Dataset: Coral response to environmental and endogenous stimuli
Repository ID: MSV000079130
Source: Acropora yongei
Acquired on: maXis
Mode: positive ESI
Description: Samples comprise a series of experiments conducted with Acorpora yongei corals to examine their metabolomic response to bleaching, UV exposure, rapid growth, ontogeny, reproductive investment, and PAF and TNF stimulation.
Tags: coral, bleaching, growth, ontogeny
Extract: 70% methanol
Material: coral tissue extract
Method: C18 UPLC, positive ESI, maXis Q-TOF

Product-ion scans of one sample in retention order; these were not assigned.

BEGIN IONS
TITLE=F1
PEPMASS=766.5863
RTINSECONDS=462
124.9973 66
148.1794 75
162.0587 60
163.0762 65
166.0606 81
183.0408 53
184.0745 999
185.0761 162
186.0797 47
194.9738 72
200.9688 66
360.1721 53
388.3103 45
394.2308 57
417.3156 51
450.8406 60
489.3123 48
503.7509 55
512.2463 57
606.7618 53
612.8065 45
635.3369 47
638.6921 55
651.2009 48
653.3051 65
654.3574 60
664.8414 63
668.6904 47
END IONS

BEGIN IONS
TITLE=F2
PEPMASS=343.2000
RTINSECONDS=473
93.0732 138
110.9749 262
129.0661 133
132.9933 238
133.0323 138
137.0283 133
147.0187 131
153.0253 230
159.1205 189
161.0662 252
161.1402 145
164.0559 129
165.0247 153
177.0300 145
179.0428 133
183.0648 158
187.1506 131
193.0277 150
193.0484 262
201.0616 131
205.0459 138
206.0217 153
207.1372 129
211.0645 233
223.0665 192
245.0881 143
252.0996 143
343.1968 999
END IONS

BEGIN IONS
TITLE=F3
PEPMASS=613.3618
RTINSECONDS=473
133.1035 373
145.1036 302
149.0961 496
163.0752 298
163.1124 548
171.1196 324
181.1251 380
183.1169 311
199.1509 334
209.1221 367
211.1492 661
223.1127 331
223.1482 535
225.1655 493
233.0956 337
233.1264 340
235.1429 347
238.1612 308
277.1909 383
285.1602 311
293.1542 318
299.1806 302
301.1891 305
319.2069 490
385.2138 454
447.2555 315
461.2580 373
553.3284 999
END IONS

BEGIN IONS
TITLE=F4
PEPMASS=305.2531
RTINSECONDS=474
91.0569 728
93.0722 322
95.0860 283
105.0707 917
107.0864 936
109.1025 285
117.0720 327
119.0881 726
121.1037 999
122.1091 266
123.1166 181
128.0620 278
129.0708 261
131.0892 227
132.0896 329
133.1037 469
134.1051 346
135.0798 244
135.1197 254
143.0884 227
145.1055 227
147.1177 331
148.1254 276
161.0965 203
161.1327 242
175.1484 256
203.1518 372
217.1575 230
END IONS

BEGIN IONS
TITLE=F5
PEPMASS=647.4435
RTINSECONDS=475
122.0669 130
195.1852 155
207.1118 94
221.1347 104
226.9552 102
238.8785 114
263.1335 98
264.1547 114
277.1252 94
278.1664 104
287.1903 122
300.1836 104
303.1389 110
304.9051 118
313.1263 96
343.1958 999
344.1982 234
345.2046 153
346.1889 108
349.2319 108
350.2125 179
360.8260 94
361.2087 244
363.2570 108
395.2195 126
397.7120 118
397.9144 94
590.1027 98
END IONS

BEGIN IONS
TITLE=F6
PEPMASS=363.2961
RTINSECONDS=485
95.0925 157
100.9336 144
109.0656 152
109.1056 137
123.0829 626
124.0824 268
125.0968 147
125.1312 149
133.1042 166
135.1157 134
137.0985 316
147.1206 251
149.1019 134
150.1009 191
159.1246 134
161.1345 184
179.1431 999
180.1463 162
193.1673 149
200.9830 166
205.1717 154
216.1792 139
257.1889 149
262.2241 154
307.2272 333
308.2274 137
323.8841 149
331.2719 281
END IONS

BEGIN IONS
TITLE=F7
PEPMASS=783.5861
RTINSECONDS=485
135.0001 123
158.9627 74
367.1783 71
376.8897 61
385.2823 75
386.2831 61
399.2018 52
401.2083 126
402.7006 59
403.2826 999
403.8516 50
404.2880 306
405.2868 68
406.4433 59
426.3859 61
442.9066 58
508.9908 92
615.8306 53
619.8473 62
622.3967 78
624.8369 50
630.7607 52
653.8652 61
662.2171 80
669.5814 64
677.8204 52
693.7102 83
729.4888 62
END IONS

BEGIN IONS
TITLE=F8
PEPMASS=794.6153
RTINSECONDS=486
135.0070 67
158.9677 84
184.0751 999
185.0730 128
216.9260 109
226.9433 84
243.9310 78
372.9668 122
377.2220 86
389.9083 74
394.3655 97
403.2748 118
404.2941 84
414.2682 103
440.8986 72
458.8628 111
567.8132 67
573.3038 93
607.2329 114
610.5477 72
616.7495 67
618.8221 84
665.7504 69
710.7759 90
720.7109 69
732.5235 67
792.5283 88
794.6166 164
END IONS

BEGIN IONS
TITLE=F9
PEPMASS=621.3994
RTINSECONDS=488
135.0046 149
205.1630 182
241.1259 223
256.1907 152
261.1518 145
262.9527 216
275.0452 142
294.1593 152
306.1817 192
364.1450 155
375.8392 199
420.8273 159
435.0840 138
457.2675 152
467.7681 179
468.8017 138
471.2956 142
472.2939 138
488.0452 145
504.1842 179
525.2960 199
561.0564 223
563.3499 439
563.4300 142
564.3499 270
574.1995 162
592.1976 209
621.3918 999
END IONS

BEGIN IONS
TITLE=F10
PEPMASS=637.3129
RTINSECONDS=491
133.0875 107
133.1036 93
133.9821 131
249.1616 83
278.9202 103
295.1046 88
304.2589 78
313.2069 73
337.0199 98
354.1580 80
358.8701 98
371.1737 85
386.9387 75
393.0854 103
414.2799 88
454.8043 93
494.8303 105
508.1644 85
525.1772 300
526.1835 103
527.1835 88
550.7521 100
581.2426 999
581.4419 83
582.2430 297
584.2526 85
595.7672 73
637.3072 195
END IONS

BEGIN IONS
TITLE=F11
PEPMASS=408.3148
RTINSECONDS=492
94.0241 149
108.0443 176
122.0580 203
134.9977 180
136.0704 183
150.0895 366
151.0934 152
164.1089 142
165.1173 278
178.1189 515
179.1278 196
183.1270 200
192.1378 291
220.1797 142
221.1750 250
223.1873 146
226.9191 166
236.1649 142
248.1543 149
250.1787 999
251.1730 176
266.1724 498
281.1716 169
282.1636 163
316.8665 173
343.1258 169
349.1461 196
351.8623 152
END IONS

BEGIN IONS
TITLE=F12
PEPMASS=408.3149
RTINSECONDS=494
52.9960 125
108.0402 158
122.0545 173
128.9668 106
135.0046 243
136.0745 598
150.0896 112
164.1058 137
165.1131 188
178.1208 352
184.0681 146
192.0973 161
192.1359 158
203.1526 191
206.0905 115
206.1530 161
220.1666 194
221.1734 106
236.1303 185
236.1609 155
237.1100 149
244.9233 146
250.1796 999
251.1447 128
266.1799 173
324.8911 134
349.1941 164
371.1777 112
END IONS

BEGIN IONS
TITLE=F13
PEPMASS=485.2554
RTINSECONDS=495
119.0838 189
124.9951 162
147.0307 207
161.1353 156
171.9981 171
201.0051 195
228.0539 339
251.1158 180
263.0232 198
266.1147 186
276.1275 159
313.1496 345
314.1512 216
315.1626 522
316.1726 162
331.1565 612
331.2203 189
333.1860 165
334.2403 159
347.1462 999
348.1539 507
349.1753 198
357.1483 192
357.6529 228
370.1731 165
404.7109 210
439.2442 156
452.3060 165
END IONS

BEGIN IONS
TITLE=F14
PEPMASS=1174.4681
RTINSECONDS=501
158.9677 118
269.1463 89
508.8517 40
533.2078 127
586.2995 51
587.2313 999
588.2281 319
588.3734 34
588.6148 36
589.2374 68
590.2576 74
591.5686 93
592.4886 44
628.2142 95
770.7902 66
789.5629 59
950.8012 61
1013.9172 51
1051.2952 42
1066.6567 47
END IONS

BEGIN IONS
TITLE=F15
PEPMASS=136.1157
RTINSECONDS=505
91.0531 139
94.0686 177
105.0555 126
106.0666 331
107.0763 134
120.0807 392
121.0901 999
122.0942 172
123.0252 68
134.1020 101
136.1128 202
END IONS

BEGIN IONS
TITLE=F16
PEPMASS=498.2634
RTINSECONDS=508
135.1208 180
145.0522 162
170.9984 122
183.1184 121
201.0082 127
215.1824 168
219.0518 330
226.9532 191
228.0533 183
247.0645 115
266.1198 177
277.0688 118
313.1480 563
314.1513 345
321.0475 138
322.0491 134
331.1606 275
331.2290 220
332.1585 135
341.1799 999
342.1857 292
345.1671 197
347.1439 658
348.1837 124
359.1868 118
359.2592 119
361.1610 984
361.6657 465
END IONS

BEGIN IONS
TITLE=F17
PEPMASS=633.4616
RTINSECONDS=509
95.0928 380
119.0871 400
121.1003 410
129.0570 334
131.0870 738
133.1015 337
145.1033 691
149.1336 377
155.0720 681
161.1334 999
173.1358 496
177.1573 351
185.1319 347
187.1519 470
189.1673 463
201.1629 668
239.1810 595
265.1915 384
267.2110 916
269.2247 351
283.2073 361
285.2194 857
303.2172 394
305.2213 341
331.2268 972
333.2468 566
359.2585 691
615.4471 354
END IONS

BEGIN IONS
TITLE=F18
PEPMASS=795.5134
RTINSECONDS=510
93.0694 104
103.0417 95
103.0579 94
107.0837 98
108.8754 87
176.1495 90
184.0411 88
184.0739 999
187.1176 91
212.1581 95
216.1779 87
231.1785 95
239.1806 160
240.1873 91
253.1545 135
257.1908 132
285.2256 150
331.2267 314
332.2318 104
333.2337 117
347.2299 163
359.2542 138
369.2324 91
411.2476 90
425.2849 100
631.4250 113
633.4523 107
778.5164 98
END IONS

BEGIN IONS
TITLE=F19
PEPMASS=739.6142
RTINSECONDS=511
184.0724 125
218.9209 78
226.9484 68
267.1942 70
275.0751 72
310.9083 65
322.8893 70
328.9214 65
332.2830 69
361.0795 63
379.1689 52
379.9326 57
381.2982 999
381.8203 50
382.3040 357
383.3079 79
399.8861 66
405.2126 56
406.2148 66
423.3628 66
440.9314 50
455.3102 63
465.9325 53
576.8212 60
649.1108 88
677.4010 72
685.6252 72
737.5097 57
END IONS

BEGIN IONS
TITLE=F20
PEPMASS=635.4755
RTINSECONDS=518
117.0718 197
121.1034 281
131.0879 178
135.1183 188
147.1161 263
159.1183 230
174.1375 163
175.1489 183
183.1181 150
185.1327 157
189.1632 131
191.1405 150
199.1494 160
201.1654 147
209.1647 163
211.1479 186
222.1303 163
226.9498 157
229.1956 191
239.1806 158
267.2136 407
268.2101 242
283.2074 133
285.2207 428
333.2426 999
334.2435 165
617.4599 171
635.4686 391
END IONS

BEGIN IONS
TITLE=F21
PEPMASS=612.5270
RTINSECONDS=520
135.0023 150
137.0961 131
140.1515 189
144.1065 159
159.0831 156
161.0545 148
171.1227 120
177.1362 161
182.1320 134
195.1824 170
196.1734 134
208.9575 170
221.0874 137
224.1606 120
240.2387 129
257.2398 140
268.8459 129
284.1496 159
297.2074 775
298.2115 126
331.2714 131
360.8831 140
379.8820 153
441.7638 161
443.0489 134
535.3098 148
610.5010 181
612.5223 999
END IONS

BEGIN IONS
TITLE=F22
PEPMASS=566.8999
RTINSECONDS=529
134.9999 94
158.1080 112
158.9634 177
195.1376 83
217.1162 62
226.9536 999
294.9311 126
296.8720 94
297.0297 80
318.2494 115
327.1474 67
362.9329 110
364.9426 67
400.3312 96
408.2100 129
458.8279 91
458.8706 104
460.8850 217
464.3093 123
480.8611 107
482.2543 83
494.8124 72
499.1666 153
505.4627 139
523.0539 104
564.2613 126
564.3984 252
565.3341 228
END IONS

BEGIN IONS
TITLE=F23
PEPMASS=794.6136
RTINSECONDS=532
135.0090 78
184.0749 999
185.0777 149
234.9052 74
254.8986 102
320.8710 67
363.9279 78
385.1981 117
402.7036 99
437.3152 67
440.9016 123
456.8814 76
458.8488 71
510.3917 82
511.3890 76
544.8824 86
550.3778 74
567.7881 82
570.8604 67
585.4743 74
585.5129 69
657.5021 80
732.4839 80
732.5217 89
791.4686 76
791.5620 169
792.4695 82
792.5526 104
END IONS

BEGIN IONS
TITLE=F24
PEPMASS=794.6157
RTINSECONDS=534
90.9790 62
125.0019 43
184.0753 999
185.0749 101
200.9545 64
216.9228 54
264.1932 50
292.1181 74
389.8371 53
433.3503 50
435.2083 43
490.9157 62
524.0376 45
550.8174 45
553.4034 58
566.8550 44
584.7963 53
586.5253 57
641.8189 58
684.7802 44
730.6117 52
732.5118 58
733.5093 62
764.5529 59
791.5695 53
792.4656 65
792.5833 57
794.6137 103
END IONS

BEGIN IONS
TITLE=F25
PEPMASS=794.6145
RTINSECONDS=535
135.0021 91
146.9801 87
184.0741 999
185.0736 132
186.0794 96
195.7691 80
226.9398 109
228.9500 80
240.0637 104
394.8826 96
425.2105 119
430.9132 80
481.0704 128
556.8869 165
571.8025 109
585.5154 102
600.7560 87
605.3940 87
608.8756 106
613.3772 87
642.8120 78
650.4891 111
706.5996 80
723.3939 96
732.4951 87
791.5794 141
792.4686 104
792.5962 82
END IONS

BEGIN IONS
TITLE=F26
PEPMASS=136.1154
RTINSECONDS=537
93.0579 89
104.0502 85
106.0671 163
108.0836 105
120.0823 427
121.0897 999
122.0943 122
122.9015 55
134.1002 261
136.1135 329
END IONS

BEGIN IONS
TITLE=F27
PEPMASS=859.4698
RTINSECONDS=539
135.0046 56
200.9500 91
226.9492 57
368.9190 83
379.9284 61
397.2119 71
435.0301 63
441.2954 99
447.9087 67
515.2602 57
517.2809 182
521.1854 69
554.3499 57
557.2657 248
558.2742 200
572.8556 57
637.4958 55
645.2878 99
789.5515 72
790.5807 63
791.4682 999
791.6164 60
792.4718 619
792.6343 59
792.7744 55
793.4760 188
797.3253 64
809.4247 56
END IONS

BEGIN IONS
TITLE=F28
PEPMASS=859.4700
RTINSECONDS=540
116.0393 142
158.9725 164
216.9257 135
226.9557 192
311.9332 167
345.2264 123
368.1469 120
384.9251 126
419.8477 135
447.9040 132
465.2145 126
557.2691 375
558.2839 300
558.3958 145
589.4350 158
729.4905 120
729.7780 173
788.5587 435
790.5954 161
791.4631 999
792.4701 731
792.6335 132
793.4774 202
794.5087 170
796.4874 151
810.6303 148
814.4652 154
817.3359 132
END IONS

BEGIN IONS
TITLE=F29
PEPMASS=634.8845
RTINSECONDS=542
90.0852 114
158.9666 232
173.0151 141
174.9419 87
178.9631 111
226.9532 999
227.9538 180
251.1635 105
277.1482 105
294.9472 180
295.1943 295
335.2566 102
347.2299 193
360.8483 147
362.9306 123
390.8673 208
418.2957 96
430.8186 81
431.3268 90
468.7929 132
563.1605 99
569.0130 111
569.4879 93
592.7932 153
597.4977 102
598.8947 126
633.1523 559
633.2039 153
END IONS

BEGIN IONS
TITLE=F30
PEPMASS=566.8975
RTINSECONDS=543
135.0000 185
158.9661 999
171.1200 146
185.1335 175
197.1251 169
210.1328 127
219.9319 200
226.8083 108
226.9538 796
229.9632 124
237.1070 140
242.8876 137
291.8701 121
294.9381 105
318.9105 191
329.2425 118
348.2693 137
349.1649 159
355.2527 137
371.1701 150
383.8955 108
390.8558 95
412.8273 105
429.3043 130
490.3254 156
531.3572 143
536.9503 118
564.4747 124
END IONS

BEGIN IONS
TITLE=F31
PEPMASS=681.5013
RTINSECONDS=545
120.9643 300
146.0000 111
150.1336 148
158.9622 170
164.0110 492
173.1174 167
182.0219 121
202.9967 155
229.1220 145
270.9628 121
327.2450 160
340.3007 113
412.8961 123
521.8309 113
528.8051 128
540.4773 999
540.5592 118
541.4770 549
542.5262 133
558.4660 256
638.4507 979
639.3011 125
639.4479 241
640.4554 135
669.7665 125
677.3124 123
678.7323 118
681.4937 743
END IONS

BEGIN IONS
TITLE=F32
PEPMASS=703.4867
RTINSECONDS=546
158.9677 142
184.0737 147
185.9876 186
221.1674 131
226.9529 999
227.1353 120
227.9518 106
236.9264 106
262.9207 183
275.1180 115
294.9404 224
345.2455 93
362.9234 188
363.2155 139
382.8982 82
395.9045 169
413.2685 79
427.2495 98
430.9245 115
442.2536 156
446.3268 147
447.3238 106
481.8707 145
525.2920 123
535.1352 106
624.5350 96
660.8097 123
684.7657 128
END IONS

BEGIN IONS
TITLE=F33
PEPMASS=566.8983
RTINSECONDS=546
137.0962 152
156.1002 152
158.9656 333
159.1183 131
197.1308 140
200.9464 117
208.1270 137
221.1497 131
225.1541 134
226.9513 999
227.9548 129
228.1232 117
230.9271 126
234.1379 152
294.8836 129
294.9349 120
297.2258 181
301.1846 190
358.2865 134
361.3783 131
366.8962 161
381.2838 131
390.8639 146
393.3032 120
430.3526 140
532.3627 137
562.7883 126
564.3640 178
END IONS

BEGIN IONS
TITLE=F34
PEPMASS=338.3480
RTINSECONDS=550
93.0702 328
96.0984 170
97.0669 277
97.1016 245
100.0779 312
101.0836 184
102.0804 197
107.0873 717
109.1030 277
111.0820 759
111.1186 453
114.0944 368
121.1037 999
123.1219 456
125.0982 173
128.1087 605
135.0048 213
135.1198 778
139.1158 269
142.1244 272
149.1335 448
152.1497 184
153.1325 570
156.1773 200
184.2033 181
199.2263 176
219.2095 242
252.2594 173
END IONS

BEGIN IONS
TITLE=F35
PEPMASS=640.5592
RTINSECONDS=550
125.1312 184
144.1066 196
193.1636 250
195.1729 259
199.1364 143
226.9544 211
229.9513 164
267.2700 387
296.2042 190
297.2055 999
297.2978 152
298.2064 271
303.1633 149
303.2083 155
310.9362 155
313.1404 161
391.3204 220
411.2601 217
456.8401 146
500.4982 253
518.4908 247
573.8995 161
577.7008 187
637.6017 172
638.4613 149
638.5272 312
638.8435 146
638.9089 158
END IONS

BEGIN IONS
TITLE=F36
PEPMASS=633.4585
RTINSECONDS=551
107.0866 360
119.0880 300
129.0577 486
131.0861 318
133.0647 315
135.1157 321
145.1036 376
147.0480 217
155.0746 300
174.1323 342
175.1523 620
187.1475 302
199.1479 275
201.1619 290
213.1666 580
215.1797 257
225.1650 281
226.9520 999
229.1686 223
239.1770 272
267.2063 300
275.1792 300
285.2223 403
294.9280 336
331.2306 785
359.2599 837
360.2687 284
633.4539 559
END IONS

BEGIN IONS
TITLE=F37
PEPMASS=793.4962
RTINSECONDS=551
121.1036 102
122.0867 161
129.0754 109
141.0672 104
143.0835 104
158.9652 107
165.0672 105
167.1113 109
169.1041 109
183.1164 100
184.0725 999
185.0748 136
211.1496 115
219.1417 105
227.1442 117
241.1261 100
253.1959 104
267.2064 274
331.2294 245
355.2267 104
359.2548 508
397.2162 140
491.2621 119
503.2989 138
631.4507 113
633.4690 178
790.5754 148
793.4913 711
END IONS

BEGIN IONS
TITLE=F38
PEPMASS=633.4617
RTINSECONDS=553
95.0847 206
131.0896 180
133.0968 161
147.1155 193
158.9660 197
169.1007 164
177.1601 235
187.1523 177
205.1603 161
213.1626 161
226.9525 999
239.1677 168
255.2125 190
257.1931 171
270.9810 164
285.2275 151
295.9438 155
327.2379 151
331.2389 164
332.2357 197
347.2747 168
355.2303 155
357.2144 190
359.2584 174
372.8822 168
430.9140 200
465.3611 174
598.8953 155
END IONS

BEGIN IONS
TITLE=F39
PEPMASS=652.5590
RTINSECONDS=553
95.0827 247
97.1038 218
111.1171 297
112.1284 287
123.1224 321
133.1064 331
158.9718 208
165.1592 218
174.9499 227
205.0007 227
207.1777 237
209.1330 262
226.9524 999
242.9231 223
243.9464 277
245.9585 326
263.1237 247
269.9860 218
309.2057 321
368.2849 267
378.9401 237
398.8718 218
477.3030 223
567.4528 213
590.4557 223
649.4097 232
650.4498 311
650.5374 247
END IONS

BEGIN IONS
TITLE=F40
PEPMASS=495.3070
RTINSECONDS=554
95.0903 552
134.9975 394
158.9373 303
158.9668 999
158.9925 386
162.9479 394
179.1014 431
220.9480 325
221.9389 325
226.9538 658
252.8725 318
255.0005 310
288.9294 447
299.9384 303
299.9625 129
402.7997 318
402.9035 121
403.2831 212
421.3741 257
425.2886 341
493.2817 325
493.3171 310
END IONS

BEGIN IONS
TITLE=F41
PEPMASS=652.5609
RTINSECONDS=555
119.0904 118
121.1077 115
144.1063 175
165.1666 113
179.1254 137
200.9535 113
207.1729 207
226.9584 132
239.1304 125
242.9330 130
243.9402 130
270.9707 132
293.2245 142
301.1425 130
310.9193 132
311.0093 137
311.1392 110
352.9080 122
366.2591 113
369.2766 170
371.0623 166
371.1658 146
397.1678 132
407.3739 154
417.9861 130
451.2628 125
650.5096 149
652.5571 999
END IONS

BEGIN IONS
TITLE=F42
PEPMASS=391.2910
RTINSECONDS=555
122.0997 125
123.0836 125
149.0257 999
150.0285 141
179.1414 136
276.9095 127
389.1770 127
389.2477 116
END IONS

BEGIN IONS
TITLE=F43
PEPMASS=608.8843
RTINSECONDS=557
106.9506 124
135.0009 130
172.1156 121
176.9744 153
200.9545 618
226.9479 153
265.9589 127
266.9757 159
270.9772 156
296.9952 127
336.9266 999
378.9471 110
404.9162 124
405.9050 113
407.2613 136
410.9323 156
424.8987 153
436.9741 170
439.8785 127
443.1570 136
472.8862 147
472.9164 113
515.3718 165
515.9909 110
525.3591 150
534.8715 130
566.3334 133
579.1402 136
END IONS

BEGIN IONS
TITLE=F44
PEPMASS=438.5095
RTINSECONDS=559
162.9389 999
184.0733 620
222.9107 590
242.2953 681
247.0549 832
271.3247 514
282.9863 832
301.2047 409
329.2385 590
333.2662 560
358.1465 333
371.1659 484
372.2287 484
382.8351 590
402.9037 590
425.9210 439
431.0415 409
435.4489 393
END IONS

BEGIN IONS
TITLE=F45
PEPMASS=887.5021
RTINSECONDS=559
90.9790 115
118.0956 110
200.9488 118
226.9552 200
255.9835 99
347.1889 96
423.2596 157
430.9217 94
437.3405 125
517.2650 101
583.2787 106
584.2870 134
684.8112 94
745.7728 115
748.5308 94
751.8176 150
754.0839 136
761.5071 101
793.5414 106
818.6052 146
819.5018 896
820.5052 999
820.6231 113
821.4939 202
825.3550 99
827.5978 110
841.4849 132
874.5566 118
END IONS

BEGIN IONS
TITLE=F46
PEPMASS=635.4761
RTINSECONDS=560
109.0998 160
118.0742 148
119.0862 136
147.1169 234
151.1497 143
158.9685 359
161.1339 253
165.1336 146
175.1526 146
201.1692 146
226.9544 999
237.1454 148
241.2002 153
257.1952 146
259.2069 296
285.2244 163
294.9359 220
303.2272 139
334.2498 244
349.2244 175
349.3026 155
360.2704 186
362.9248 196
384.8827 153
433.3324 153
457.4016 143
499.1875 170
632.8615 139
END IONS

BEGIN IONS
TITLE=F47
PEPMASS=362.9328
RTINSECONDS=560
90.9753 170
122.9788 217
123.0804 194
158.9644 999
158.9887 132
159.9729 248
160.0408 205
179.1443 217
181.1208 77
185.0496 182
203.0591 170
226.9530 887
230.0689 139
293.1806 217
295.8206 155
301.8755 163
305.1728 236
305.2006 167
359.3720 66
361.2453 275
END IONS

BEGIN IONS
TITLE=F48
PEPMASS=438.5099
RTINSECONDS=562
137.0634 896
149.1014 441
186.2236 529
202.0168 999
214.0046 397
214.2522 470
247.0896 837
270.3162 778
277.1450 793
301.1532 352
301.2119 529
311.1185 411
313.8766 587
363.2455 690
386.8019 720
399.1975 323
409.2000 646
420.4233 500
436.0102 382
END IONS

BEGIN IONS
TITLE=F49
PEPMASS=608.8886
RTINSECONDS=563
135.0034 75
137.0680 178
157.1011 132
158.9675 100
200.9526 999
226.9554 209
239.2382 105
251.0846 75
268.9370 117
270.9758 190
273.1833 54
312.3270 127
319.1448 98
336.9212 203
337.9182 86
339.1559 79
351.7389 48
359.2962 54
378.9086 63
380.9607 90
463.2893 86
489.8447 65
496.3010 63
511.3995 82
517.3982 90
605.4336 63
606.3954 130
607.3301 67
END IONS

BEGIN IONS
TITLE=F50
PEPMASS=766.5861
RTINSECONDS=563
135.0022 69
158.9675 60
184.0742 999
185.0769 174
197.9780 68
200.9560 74
226.9524 103
270.9774 69
288.9295 60
294.9378 73
311.2482 60
329.2494 54
362.9283 160
398.8896 51
430.9054 64
559.5250 50
581.4706 93
620.8477 55
628.5825 58
630.9697 58
631.3397 66
638.7762 51
701.9736 72
702.8544 84
705.4768 66
706.4850 62
760.7990 51
764.5593 55
END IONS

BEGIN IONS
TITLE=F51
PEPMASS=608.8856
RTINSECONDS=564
103.1304 96
135.0042 93
158.9666 175
200.9527 999
200.9881 69
201.9683 158
202.9538 98
218.9291 89
226.9504 168
235.1279 86
270.8952 64
270.9720 82
287.1256 76
307.1535 105
329.2815 62
335.1505 72
336.9249 65
420.8625 108
432.7617 67
450.9032 72
471.3207 69
479.3519 72
501.1626 79
531.5396 76
537.4011 67
549.1832 60
565.2302 70
570.5609 82
END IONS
